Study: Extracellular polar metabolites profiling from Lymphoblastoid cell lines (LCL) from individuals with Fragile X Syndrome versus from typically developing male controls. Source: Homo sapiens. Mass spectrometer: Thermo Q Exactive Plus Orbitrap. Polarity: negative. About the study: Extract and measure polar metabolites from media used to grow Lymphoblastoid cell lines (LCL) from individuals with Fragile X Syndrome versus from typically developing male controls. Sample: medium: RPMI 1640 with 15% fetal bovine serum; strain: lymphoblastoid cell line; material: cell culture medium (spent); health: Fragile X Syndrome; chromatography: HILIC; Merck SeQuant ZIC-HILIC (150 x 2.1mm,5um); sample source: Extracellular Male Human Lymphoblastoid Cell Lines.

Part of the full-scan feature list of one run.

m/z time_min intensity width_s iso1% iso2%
185.046 5.85 1.3e5 7 - -
162.030 5.85 1.3e5 10 - -
176.082 5.85 1.3e5 23 - -
177.041 5.85 1.2e5 9 - -
213.078 5.85 1.2e5 14 - -
122.071 5.85 1.2e5 9 - -
232.084 5.85 1.1e5 10 - -
137.046 5.85 1.1e5 9 - -
110.043 5.85 1.1e5 42 - -
199.073 5.85 1.0e5 23 - -
180.077 5.85 9.9e4 10 - -
219.088 5.85 9.7e4 7 - -
144.019 5.85 9.7e4 7 - -
104.024 5.85 8.5e4 11 - -
218.068 5.85 8.2e4 13 - -
97.003 5.85 8.2e4 7 - -
220.083 5.85 8.0e4 3 - -
246.099 5.85 7.8e4 4 - -
92.032 5.85 7.5e4 19 - -
151.061 5.85 7.5e4 7 - -
333.006 5.85 7.3e4 11 - -
217.072 5.85 6.9e4 24 - -
231.100 5.85 6.7e4 4 - -
127.014 5.85 6.7e4 7 - -
240.100 5.85 6.6e4 6 - -
126.030 5.85 6.3e4 17 - -
259.095 5.85 5.9e4 4 - -
84.019 5.85 5.3e4 10 - -
294.111 5.85 5.2e4 13 - -
234.099 5.85 5.0e4 17 - -
240.063 5.85 5.0e4 4 - -
229.072 5.85 5.0e4 9 - -
223.083 5.85 4.9e4 4 - -
236.094 5.85 4.5e4 4 - -
283.095 5.85 4.3e4 4 - -
252.089 5.85 4.2e4 4 - -
226.092 5.85 4.1e4 7 - -
242.079 5.85 4.1e4 4 - -
273.111 5.85 4.1e4 17 - -
283.131 5.85 4.0e4 4 - -
